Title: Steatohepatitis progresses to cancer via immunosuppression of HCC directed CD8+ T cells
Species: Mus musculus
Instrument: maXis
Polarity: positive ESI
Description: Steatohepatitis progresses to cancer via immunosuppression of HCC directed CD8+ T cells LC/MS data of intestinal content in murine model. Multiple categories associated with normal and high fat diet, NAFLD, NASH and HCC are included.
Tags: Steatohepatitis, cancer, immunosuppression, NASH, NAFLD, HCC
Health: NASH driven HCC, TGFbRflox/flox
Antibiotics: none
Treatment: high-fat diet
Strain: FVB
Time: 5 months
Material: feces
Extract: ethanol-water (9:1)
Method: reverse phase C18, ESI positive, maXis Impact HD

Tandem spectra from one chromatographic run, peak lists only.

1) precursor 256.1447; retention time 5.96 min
• 81.074 [58]
• 111.060 [27]
• 161.136 [32]
• 173.135 [26]
• 175.094 [37]
• 207.122 [26]
• 219.126 [27]
• 224.124 [100]
• 225.128 [35]
• 233.128 [98]
• 239.062 [27]
• 242.134 [45]
• 245.140 [43]
• 254.152 [29]

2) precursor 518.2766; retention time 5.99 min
• 413.240 [50]
• 429.234 [22]
• 431.242 [45]
• 447.245 [53]
• 449.257 [100]
• 450.266 [42]
• 465.250 [27]
• 467.261 [32]
• 494.242 [20]
• 495.264 [86]
• 496.263 [32]
• 515.274 [30]
• 515.329 [49]
• 516.264 [26]

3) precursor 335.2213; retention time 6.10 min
• 141.072 [66]
• 149.013 [74]
• 215.020 [53]
• 227.145 [51]
• 245.190 [51]
• 263.194 [66]
• 271.137 [60]
• 274.150 [100]
• 277.095 [70]
• 299.130 [57]
• 299.172 [57]
• 310.086 [70]
• 330.208 [70]
• 333.211 [85]

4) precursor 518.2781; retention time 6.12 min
• 355.265 [20]
• 373.268 [8]
• 391.286 [9]
• 395.223 [20]
• 413.237 [46]
• 414.239 [19]
• 431.245 [48]
• 449.256 [34]
• 450.263 [15]
• 467.271 [41]
• 468.270 [12]
• 495.263 [100]
• 496.260 [11]
• 515.354 [11]

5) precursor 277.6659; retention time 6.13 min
• 109.105 [22]
• 143.053 [13]
• 147.118 [14]
• 184.097 [13]
• 204.106 [14]
• 207.125 [15]
• 224.124 [19]
• 225.135 [28]
• 228.138 [18]
• 233.128 [21]
• 237.141 [100]
• 248.151 [27]
• 266.158 [14]
• 271.125 [17]

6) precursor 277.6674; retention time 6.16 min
• 161.134 [16]
• 176.079 [20]
• 202.128 [16]
• 206.114 [15]
• 215.119 [19]
• 216.127 [14]
• 224.124 [100]
• 225.133 [47]
• 228.144 [17]
• 233.132 [50]
• 237.143 [28]
• 242.139 [14]
• 245.136 [57]
• 254.148 [40]

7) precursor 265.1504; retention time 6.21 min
• 105.068 [58]
• 113.964 [72]
• 131.974 [73]
• 143.088 [61]
• 161.133 [70]
• 194.837 [51]
• 204.082 [74]
• 223.103 [50]
• 224.118 [54]
• 240.150 [85]
• 244.120 [100]
• 246.148 [51]
• 252.141 [53]
• 254.148 [95]

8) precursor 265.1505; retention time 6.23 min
• 116.891 [39]
• 147.984 [47]
• 197.082 [42]
• 203.053 [41]
• 215.122 [41]
• 224.126 [87]
• 224.182 [52]
• 231.104 [82]
• 233.062 [49]
• 242.125 [39]
• 244.119 [38]
• 245.139 [100]
• 252.125 [39]
• 261.147 [51]

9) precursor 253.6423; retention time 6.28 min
• 85.067 [15]
• 107.088 [15]
• 145.109 [15]
• 146.106 [17]
• 159.115 [18]
• 215.112 [33]
• 223.116 [65]
• 224.127 [34]
• 232.121 [100]
• 233.133 [25]
• 239.205 [15]
• 241.129 [50]
• 242.131 [34]
• 244.137 [16]

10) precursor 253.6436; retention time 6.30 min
• 112.030 [13]
• 159.134 [13]
• 161.132 [12]
• 164.073 [13]
• 176.057 [13]
• 205.104 [37]
• 206.196 [13]
• 223.116 [49]
• 232.123 [100]
• 233.133 [17]
• 236.181 [16]
• 241.129 [17]
• 242.132 [35]
• 251.092 [17]

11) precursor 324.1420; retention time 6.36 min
• 154.030 [15]
• 155.031 [86]
• 166.100 [20]
• 222.150 [13]
• 236.103 [13]
• 262.060 [14]
• 265.246 [15]
• 277.135 [14]
• 279.112 [20]
• 287.217 [15]
• 299.117 [17]
• 312.163 [16]
• 314.098 [23]
• 324.142 [100]

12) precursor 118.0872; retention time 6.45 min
• 101.061 [4]
• 107.020 [6]
• 118.087 [100]

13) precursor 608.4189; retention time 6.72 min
• 357.278 [100]
• 358.282 [18]
• 395.224 [13]
• 413.236 [27]
• 414.239 [9]
• 431.246 [37]
• 432.251 [12]
• 447.244 [14]
• 449.257 [46]
• 450.260 [12]
• 467.267 [17]
• 599.412 [11]
• 599.918 [8]
• 608.421 [88]

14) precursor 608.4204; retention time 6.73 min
• 357.278 [62]
• 358.280 [17]
• 411.269 [5]
• 413.234 [18]
• 429.227 [7]
• 431.247 [19]
• 432.251 [6]
• 447.240 [11]
• 449.257 [23]
• 450.260 [6]
• 467.268 [12]
• 599.414 [8]
• 599.923 [7]
• 608.420 [100]

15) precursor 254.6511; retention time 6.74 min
• 109.100 [13]
• 170.079 [11]
• 171.086 [11]
• 184.095 [16]
• 191.099 [10]
• 198.116 [15]
• 207.120 [10]
• 216.129 [20]
• 225.133 [95]
• 231.089 [12]
• 233.129 [23]
• 234.138 [100]
• 243.142 [27]
• 246.145 [13]

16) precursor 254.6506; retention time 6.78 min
• 107.085 [32]
• 150.058 [18]
• 153.076 [16]
• 161.132 [33]
• 170.078 [29]
• 189.100 [23]
• 207.121 [19]
• 216.125 [26]
• 225.131 [94]
• 233.128 [38]
• 234.138 [100]
• 235.189 [16]
• 243.143 [29]
• 253.107 [15]

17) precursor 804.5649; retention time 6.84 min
• 329.245 [8]
• 357.280 [24]
• 358.282 [9]
• 410.326 [7]
• 413.266 [24]
• 414.268 [7]
• 415.281 [100]
• 416.284 [26]
• 433.291 [17]
• 449.258 [6]
• 608.420 [22]
• 608.922 [19]
• 609.424 [7]

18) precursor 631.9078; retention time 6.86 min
• 95.083 [10]
• 299.256 [10]
• 339.259 [9]
• 357.281 [39]
• 413.243 [9]
• 435.190 [35]
• 435.762 [100]
• 436.264 [48]
• 436.769 [11]
• 441.285 [12]
• 453.190 [20]
• 475.787 [8]
• 478.226 [19]
• 631.909 [57]

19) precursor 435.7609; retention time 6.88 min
• 215.184 [19]
• 268.258 [29]
• 299.259 [100]
• 357.277 [76]
• 358.279 [53]
• 395.226 [19]
• 412.773 [63]
• 413.237 [54]
• 414.241 [28]
• 421.778 [55]
• 422.284 [29]
• 431.249 [38]
• 433.204 [20]
• 435.763 [90]

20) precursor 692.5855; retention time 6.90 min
• 252.267 [7]
• 264.265 [4]
• 282.279 [100]
• 283.282 [19]
• 300.288 [73]
• 301.295 [27]
• 302.294 [4]
• 357.278 [6]

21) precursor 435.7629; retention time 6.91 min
• 81.072 [6]
• 154.938 [8]
• 268.262 [10]
• 299.258 [100]
• 317.195 [10]
• 357.278 [7]
• 412.274 [9]
• 412.773 [11]
• 413.232 [7]
• 415.321 [15]
• 421.275 [6]
• 422.268 [15]
• 433.347 [13]
• 435.762 [21]

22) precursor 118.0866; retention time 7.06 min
• 104.937 [7]
• 105.041 [11]
• 114.516 [8]
• 118.084 [100]

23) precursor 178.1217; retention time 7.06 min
• 119.050 [8]
• 132.001 [7]
• 136.071 [10]
• 149.011 [9]
• 149.060 [6]
• 178.120 [100]

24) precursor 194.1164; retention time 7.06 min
• 120.083 [11]
• 135.042 [22]
• 140.983 [8]
• 149.129 [7]
• 173.220 [6]
• 176.824 [4]
• 181.074 [8]
• 181.103 [9]
• 184.995 [10]
• 194.115 [100]

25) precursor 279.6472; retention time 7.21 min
• 104.107 [43]
• 105.114 [44]
• 109.102 [44]
• 118.919 [40]
• 160.888 [51]
• 163.182 [51]
• 167.020 [51]
• 170.082 [70]
• 172.953 [46]
• 180.999 [48]
• 200.968 [43]
• 220.119 [100]
• 227.023 [71]
• 256.157 [51]

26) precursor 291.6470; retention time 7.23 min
• 91.058 [87]
• 151.110 [40]
• 154.941 [100]
• 157.018 [39]
• 160.070 [51]
• 181.026 [58]
• 182.011 [39]
• 192.176 [46]
• 228.977 [37]
• 240.180 [46]
• 241.135 [43]
• 252.115 [43]
• 255.235 [34]
• 269.157 [37]

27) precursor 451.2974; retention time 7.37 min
• 76.021 [6]
• 81.073 [16]
• 149.135 [5]
• 162.020 [7]
• 164.021 [5]
• 175.087 [4]
• 179.048 [57]
• 180.046 [5]
• 257.248 [6]
• 282.276 [7]
• 313.273 [100]
• 314.277 [12]
• 436.281 [8]
• 451.294 [13]

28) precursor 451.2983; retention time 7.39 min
• 95.086 [4]
• 107.086 [4]
• 162.022 [9]
• 179.048 [20]
• 282.278 [6]
• 313.273 [100]
• 314.275 [13]
• 393.240 [9]
• 436.282 [14]
• 451.293 [5]

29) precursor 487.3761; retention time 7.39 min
• 93.069 [5]
• 164.040 [7]
• 189.132 [6]
• 201.123 [6]
• 267.031 [7]
• 299.256 [6]
• 313.278 [7]
• 345.286 [5]
• 401.336 [7]
• 468.283 [7]
• 468.375 [5]
• 485.118 [5]
• 485.302 [8]
• 487.378 [100]

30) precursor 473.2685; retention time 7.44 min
• 122.031 [6]
• 136.931 [9]
• 194.999 [10]
• 299.258 [46]
• 313.271 [16]
• 314.265 [7]
• 415.226 [22]
• 433.236 [100]
• 434.243 [9]
• 447.792 [7]
• 449.203 [7]
• 470.364 [8]
• 471.266 [9]
• 471.316 [11]

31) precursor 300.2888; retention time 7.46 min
• 109.108 [50]
• 140.001 [35]
• 153.050 [34]
• 203.143 [34]
• 206.093 [35]
• 229.097 [36]
• 270.258 [35]
• 270.282 [100]
• 275.244 [41]
• 276.175 [45]
• 278.163 [46]
• 280.142 [38]
• 282.282 [49]
• 283.280 [91]

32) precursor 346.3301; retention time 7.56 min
• 197.112 [14]
• 221.006 [12]
• 237.080 [10]
• 243.177 [15]
• 245.126 [10]
• 280.228 [10]
• 295.887 [13]
• 297.162 [10]
• 303.164 [12]
• 310.310 [14]
• 311.238 [15]
• 311.287 [14]
• 328.313 [10]
• 346.328 [100]

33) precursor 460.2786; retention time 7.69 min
• 124.129 [10]
• 149.087 [11]
• 176.992 [23]
• 218.991 [11]
• 268.197 [11]
• 284.295 [12]
• 294.201 [10]
• 303.211 [14]
• 399.206 [15]
• 417.236 [93]
• 418.241 [17]
• 443.341 [15]
• 458.296 [20]
• 460.273 [100]

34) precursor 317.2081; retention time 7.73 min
• 83.087 [8]
• 109.030 [8]
• 111.117 [12]
• 175.145 [7]
• 176.941 [9]
• 192.055 [8]
• 207.215 [8]
• 243.239 [9]
• 256.142 [9]
• 286.687 [11]
• 296.756 [10]
• 297.290 [7]
• 299.262 [8]
• 317.205 [100]

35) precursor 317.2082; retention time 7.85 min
• 103.053 [12]
• 137.025 [8]
• 144.042 [9]
• 169.118 [7]
• 184.047 [7]
• 282.280 [8]
• 283.143 [11]
• 283.199 [8]
• 283.705 [10]
• 298.177 [11]
• 299.258 [10]
• 300.279 [8]
• 303.015 [10]
• 317.210 [100]

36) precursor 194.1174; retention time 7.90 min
• 135.040 [16]
• 135.111 [5]
• 136.044 [7]
• 150.042 [8]
• 175.148 [6]
• 194.115 [100]

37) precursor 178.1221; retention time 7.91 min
• 117.952 [9]
• 119.016 [9]
• 119.040 [6]
• 119.054 [9]
• 136.083 [9]
• 147.029 [10]
• 149.111 [12]
• 161.059 [9]
• 161.097 [6]
• 178.125 [100]

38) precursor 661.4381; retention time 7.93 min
• 229.154 [100]
• 230.093 [6]
• 230.156 [14]
• 337.282 [4]
• 339.285 [11]
• 389.183 [5]
• 661.438 [33]

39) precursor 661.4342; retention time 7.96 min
• 95.086 [5]
• 127.948 [5]
• 145.049 [5]
• 163.967 [6]
• 229.154 [100]
• 230.154 [21]
• 337.274 [6]
• 339.294 [7]
• 389.185 [6]
• 439.751 [4]
• 481.398 [4]
• 659.342 [5]
• 661.434 [37]

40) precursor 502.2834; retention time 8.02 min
• 327.292 [6]
• 397.239 [17]
• 398.241 [7]
• 415.250 [22]
• 416.263 [7]
• 433.262 [55]
• 434.266 [7]
• 451.270 [100]
• 452.278 [34]
• 479.267 [49]
• 480.271 [13]
• 499.339 [9]
• 499.392 [7]
• 500.412 [9]

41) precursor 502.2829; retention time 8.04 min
• 104.105 [8]
• 397.240 [15]
• 415.250 [25]
• 416.250 [15]
• 433.262 [34]
• 434.264 [14]
• 451.273 [100]
• 452.276 [31]
• 469.277 [6]
• 479.265 [51]
• 480.273 [10]
• 485.318 [6]
• 499.336 [13]
• 499.382 [8]

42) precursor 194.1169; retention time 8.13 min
• 135.046 [17]
• 136.042 [9]
• 170.974 [7]
• 194.119 [100]

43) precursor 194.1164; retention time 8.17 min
• 135.045 [29]
• 135.124 [16]
• 136.044 [7]
• 136.113 [7]
• 149.004 [9]
• 151.936 [3]
• 153.079 [8]
• 171.009 [6]
• 174.977 [6]
• 194.115 [100]

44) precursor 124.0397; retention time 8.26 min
• 80.050 [3]
• 124.039 [100]

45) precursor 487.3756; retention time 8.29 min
• 195.005 [3]
• 311.309 [4]
• 313.277 [3]
• 341.302 [4]
• 342.306 [5]
• 343.311 [11]
• 344.313 [3]
• 361.264 [3]
• 423.281 [4]
• 453.331 [3]
• 466.324 [3]
• 484.338 [13]
• 485.324 [6]
• 487.376 [100]

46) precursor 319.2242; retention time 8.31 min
• 105.070 [9]
• 152.012 [8]
• 205.089 [6]
• 244.029 [13]
• 246.124 [10]
• 263.160 [6]
• 274.130 [8]
• 275.128 [10]
• 281.158 [7]
• 300.136 [7]
• 306.707 [9]
• 310.198 [10]
• 317.245 [11]
• 319.226 [100]

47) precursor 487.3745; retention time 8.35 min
• 111.052 [4]
• 155.012 [6]
• 176.995 [4]
• 201.162 [4]
• 210.969 [4]
• 243.137 [5]
• 275.203 [5]
• 312.321 [5]
• 313.272 [5]
• 325.186 [7]
• 343.307 [5]
• 484.329 [19]
• 485.329 [16]
• 487.375 [100]

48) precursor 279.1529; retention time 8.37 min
• 74.972 [36]
• 117.072 [25]
• 131.003 [44]
• 136.931 [28]
• 160.986 [23]
• 177.173 [22]
• 185.135 [29]
• 202.053 [27]
• 219.020 [26]
• 223.025 [22]
• 240.105 [31]
• 247.124 [26]
• 277.222 [33]
• 279.152 [100]

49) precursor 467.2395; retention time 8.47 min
• 98.986 [4]
• 133.086 [5]
• 149.098 [5]
• 155.010 [28]
• 173.019 [5]
• 229.045 [16]
• 283.170 [6]
• 367.188 [4]
• 373.296 [7]
• 420.253 [6]
• 429.341 [5]
• 465.142 [4]
• 465.276 [5]
• 467.239 [100]

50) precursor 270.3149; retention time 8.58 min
• 99.081 [8]
• 125.021 [9]
• 136.930 [6]
• 154.943 [7]
• 168.960 [8]
• 218.109 [6]
• 228.976 [6]
• 234.099 [7]
• 237.077 [6]
• 239.118 [16]
• 246.123 [17]
• 251.115 [13]
• 259.118 [10]
• 270.318 [100]

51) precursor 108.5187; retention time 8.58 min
• 87.006 [30]
• 96.011 [10]
• 97.516 [27]
• 98.513 [100]

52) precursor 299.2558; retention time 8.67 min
• 81.073 [26]
• 93.074 [13]
• 123.120 [13]
• 141.127 [20]
• 149.010 [15]
• 152.009 [16]
• 154.947 [18]
• 169.119 [13]
• 248.135 [14]
• 253.261 [20]
• 257.110 [13]
• 283.278 [23]
• 289.175 [14]
• 299.255 [100]

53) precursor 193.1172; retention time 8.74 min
• 86.069 [48]
• 96.090 [43]
• 130.998 [80]
• 135.043 [98]
• 137.139 [100]
• 148.988 [70]
• 150.013 [52]
• 166.988 [60]

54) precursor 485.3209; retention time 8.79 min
• 155.009 [12]
• 187.037 [11]
• 191.102 [14]
• 192.903 [8]
• 205.084 [11]
• 237.186 [8]
• 247.238 [8]
• 321.287 [13]
• 327.138 [9]
• 449.868 [10]
• 482.812 [11]
• 483.290 [12]
• 483.394 [12]
• 485.324 [100]

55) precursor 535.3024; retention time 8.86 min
• 176.995 [7]
• 184.072 [7]
• 195.002 [17]
• 269.037 [3]
• 337.209 [3]
• 341.305 [12]
• 355.342 [3]
• 443.248 [6]
• 461.265 [3]
• 515.376 [4]
• 532.394 [8]
• 533.339 [5]
• 533.386 [6]
• 535.301 [100]

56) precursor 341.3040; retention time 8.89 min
• 81.071 [38]
• 83.087 [41]
• 96.091 [29]
• 113.134 [34]
• 131.000 [28]
• 156.175 [33]
• 221.120 [35]
• 228.985 [28]
• 293.213 [35]
• 298.309 [33]
• 324.227 [50]
• 331.176 [39]
• 339.217 [49]
• 339.256 [100]

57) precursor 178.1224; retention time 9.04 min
• 121.062 [9]
• 178.123 [100]

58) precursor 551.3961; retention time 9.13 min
• 130.999 [7]
• 197.122 [5]
• 206.124 [12]
• 243.141 [7]
• 251.203 [5]
• 319.197 [8]
• 337.205 [25]
• 338.210 [8]
• 374.256 [100]
• 374.761 [40]
• 375.255 [9]
• 376.761 [8]
• 551.396 [14]

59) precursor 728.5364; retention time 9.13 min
• 374.259 [16]
• 374.763 [7]
• 377.264 [100]
• 378.270 [18]
• 551.394 [12]
• 551.903 [6]
• 552.409 [4]

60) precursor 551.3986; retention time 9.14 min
• 119.086 [6]
• 197.121 [6]
• 206.124 [11]
• 263.240 [6]
• 319.193 [7]
• 337.204 [19]
• 338.208 [9]
• 374.259 [100]
• 374.760 [41]
• 375.761 [6]
• 393.227 [8]
• 535.421 [6]
• 549.376 [7]
• 551.396 [14]

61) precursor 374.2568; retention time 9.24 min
• 95.086 [70]
• 109.100 [69]
• 128.120 [49]
• 137.132 [44]
• 149.129 [44]
• 161.135 [44]
• 203.182 [59]
• 223.169 [69]
• 229.115 [56]
• 292.236 [48]
• 337.205 [100]
• 337.282 [57]
• 357.304 [44]
• 372.265 [60]

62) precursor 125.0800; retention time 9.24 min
• 84.962 [100]
• 85.051 [33]
• 96.047 [29]

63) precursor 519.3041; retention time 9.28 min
• 142.995 [5]
• 147.115 [4]
• 176.990 [13]
• 195.003 [14]
• 205.163 [5]
• 251.029 [12]
• 325.197 [5]
• 337.202 [4]
• 427.265 [6]
• 499.339 [5]
• 503.425 [5]
• 516.375 [8]
• 517.348 [16]
• 519.305 [100]

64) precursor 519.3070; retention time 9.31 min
• 82.082 [5]
• 176.997 [14]
• 195.002 [18]
• 251.034 [10]
• 337.202 [7]
• 367.314 [7]
• 392.030 [6]
• 432.272 [5]
• 499.367 [7]
• 516.321 [8]
• 516.366 [12]
• 517.347 [7]
• 517.379 [8]
• 519.304 [100]

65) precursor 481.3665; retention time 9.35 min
• 121.101 [6]
• 167.056 [6]
• 188.079 [6]
• 191.106 [6]
• 205.126 [5]
• 213.015 [5]
• 225.044 [7]
• 298.078 [6]
• 299.056 [12]
• 304.137 [5]
• 323.087 [5]
• 346.021 [5]
• 479.343 [6]
• 481.365 [100]

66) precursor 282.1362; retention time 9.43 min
• 203.077 [10]
• 206.082 [10]
• 213.097 [10]
• 214.096 [10]
• 222.115 [19]
• 229.118 [9]
• 236.140 [12]
• 241.125 [22]
• 242.122 [10]
• 244.122 [10]
• 252.128 [100]
• 264.135 [15]
• 273.124 [11]
• 282.137 [38]

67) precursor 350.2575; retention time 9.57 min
• 95.088 [22]
• 131.002 [23]
• 174.993 [11]
• 223.049 [14]
• 231.142 [16]
• 239.242 [11]
• 287.168 [10]
• 302.928 [10]
• 313.205 [24]
• 313.272 [14]
• 331.219 [89]
• 332.228 [16]
• 337.745 [13]
• 350.259 [100]

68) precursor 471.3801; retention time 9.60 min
• 140.068 [17]
• 147.116 [2]
• 197.137 [2]
• 201.172 [3]
• 221.155 [2]
• 251.047 [11]
• 252.051 [5]
• 307.110 [10]
• 331.213 [2]
• 332.351 [2]
• 341.258 [3]
• 363.172 [12]
• 419.234 [8]
• 471.381 [100]

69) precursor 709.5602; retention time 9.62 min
• 353.265 [100]
• 354.267 [24]
• 377.267 [5]
• 379.282 [91]
• 380.287 [20]

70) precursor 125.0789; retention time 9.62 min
• 84.962 [62]
• 125.081 [100]

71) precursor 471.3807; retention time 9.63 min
• 140.066 [2]
• 179.114 [1]
• 182.082 [1]
• 207.098 [1]
• 233.027 [2]
• 251.045 [7]
• 307.105 [4]
• 311.212 [1]
• 363.174 [12]
• 419.229 [5]
• 469.210 [2]
• 469.281 [2]
• 469.371 [2]
• 471.381 [100]

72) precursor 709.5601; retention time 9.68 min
• 353.266 [100]
• 354.268 [19]
• 379.282 [93]
• 380.284 [21]

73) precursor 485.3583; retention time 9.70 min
• 197.070 [4]
• 223.099 [4]
• 313.272 [3]
• 314.286 [4]
• 321.273 [18]
• 343.193 [4]
• 349.204 [4]
• 376.216 [3]
• 451.290 [4]
• 482.310 [4]
• 482.376 [8]
• 483.304 [5]
• 483.368 [26]
• 485.358 [100]

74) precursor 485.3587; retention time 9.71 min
• 95.084 [2]
• 182.057 [2]
• 189.085 [2]
• 197.077 [5]
• 263.131 [2]
• 313.267 [4]
• 321.278 [8]
• 322.280 [5]
• 399.018 [2]
• 482.363 [5]
• 483.179 [2]
• 483.325 [6]
• 483.376 [18]
• 485.355 [100]

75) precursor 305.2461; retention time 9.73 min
• 79.055 [14]
• 107.080 [8]
• 119.083 [14]
• 121.100 [14]
• 131.095 [11]
• 137.133 [13]
• 147.115 [13]
• 149.092 [12]
• 151.110 [13]
• 151.148 [15]
• 221.153 [9]
• 249.188 [8]
• 287.240 [9]
• 305.244 [100]

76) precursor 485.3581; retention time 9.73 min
• 107.080 [3]
• 197.085 [8]
• 313.269 [3]
• 321.272 [19]
• 322.275 [4]
• 367.331 [3]
• 441.679 [3]
• 466.374 [4]
• 471.493 [3]
• 482.374 [7]
• 483.106 [3]
• 483.295 [5]
• 483.377 [29]
• 485.358 [100]

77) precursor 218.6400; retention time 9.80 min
• 81.073 [20]
• 83.083 [11]
• 93.070 [9]
• 121.100 [10]
• 131.002 [24]
• 149.012 [54]
• 165.167 [12]
• 167.022 [17]
• 185.033 [8]
• 198.131 [12]
• 203.203 [12]
• 207.132 [100]
• 216.136 [9]
• 217.104 [47]

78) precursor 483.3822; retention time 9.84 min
• 187.032 [2]
• 218.203 [2]
• 313.272 [2]
• 321.284 [3]
• 339.215 [2]
• 376.277 [2]
• 453.369 [3]
• 454.369 [1]
• 465.066 [1]
• 465.369 [2]
• 480.358 [2]
• 481.289 [3]
• 481.364 [12]
• 483.379 [100]

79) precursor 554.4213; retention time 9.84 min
• 112.030 [6]
• 149.012 [4]
• 149.134 [5]
• 223.051 [5]
• 244.150 [5]
• 321.212 [4]
• 339.224 [22]
• 357.238 [10]
• 376.272 [100]
• 376.779 [43]

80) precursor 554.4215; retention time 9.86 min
• 83.085 [10]
• 131.001 [9]
• 165.090 [8]
• 207.133 [23]
• 244.150 [19]
• 321.208 [16]
• 339.224 [15]
• 340.227 [20]
• 357.227 [11]
• 376.270 [100]
• 376.668 [8]
• 376.777 [49]
• 552.375 [9]
• 554.416 [31]

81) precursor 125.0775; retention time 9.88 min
• 80.051 [85]
• 115.967 [100]
• 120.982 [70]

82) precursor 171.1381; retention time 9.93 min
• 150.072 [11]
• 171.139 [100]

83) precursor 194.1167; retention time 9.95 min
• 83.049 [7]
• 122.100 [11]
• 135.042 [19]
• 136.047 [6]
• 137.082 [11]
• 144.953 [8]
• 176.154 [8]
• 177.162 [10]
• 190.985 [6]
• 194.115 [100]

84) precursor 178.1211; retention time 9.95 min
• 94.074 [12]
• 119.053 [44]
• 136.068 [9]
• 136.089 [10]
• 146.973 [11]
• 178.120 [100]

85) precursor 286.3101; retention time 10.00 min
• 85.101 [65]
• 88.075 [62]
• 129.036 [30]
• 152.101 [49]
• 179.110 [62]
• 198.190 [89]
• 245.135 [54]
• 247.123 [54]
• 261.153 [100]
• 279.902 [54]
• 281.263 [81]
• 284.295 [86]

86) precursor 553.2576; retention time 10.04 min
• 89.080 [5]
• 272.211 [5]
• 300.282 [5]
• 376.285 [6]
• 377.241 [4]
• 419.173 [5]
• 427.359 [16]
• 446.379 [5]
• 455.394 [4]
• 485.358 [24]
• 499.278 [5]
• 550.402 [5]
• 551.294 [6]
• 553.256 [100]

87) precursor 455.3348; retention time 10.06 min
• 85.102 [4]
• 129.022 [5]
• 131.976 [5]
• 151.151 [7]
• 162.138 [6]
• 205.987 [4]
• 247.169 [4]
• 258.104 [5]
• 282.182 [4]
• 295.278 [5]
• 300.119 [4]
• 452.949 [5]
• 453.518 [4]
• 455.334 [100]

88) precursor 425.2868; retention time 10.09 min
• 83.085 [2]
• 117.072 [1]
• 149.099 [2]
• 159.079 [1]
• 165.091 [15]
• 166.094 [2]
• 183.044 [1]
• 191.110 [2]
• 203.143 [1]
• 219.134 [1]
• 231.129 [1]
• 245.158 [1]
• 345.278 [2]
• 425.288 [100]

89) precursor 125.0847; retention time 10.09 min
• 80.051 [13]
• 84.959 [20]
• 90.948 [6]
• 108.045 [13]
• 115.971 [16]
• 116.971 [40]
• 125.082 [100]

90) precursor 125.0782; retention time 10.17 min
• 78.035 [41]
• 80.049 [30]
• 83.061 [100]

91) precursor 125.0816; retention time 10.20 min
• 80.045 [12]
• 81.035 [9]
• 83.062 [10]
• 107.063 [10]
• 109.006 [8]
• 115.923 [15]
• 125.081 [100]
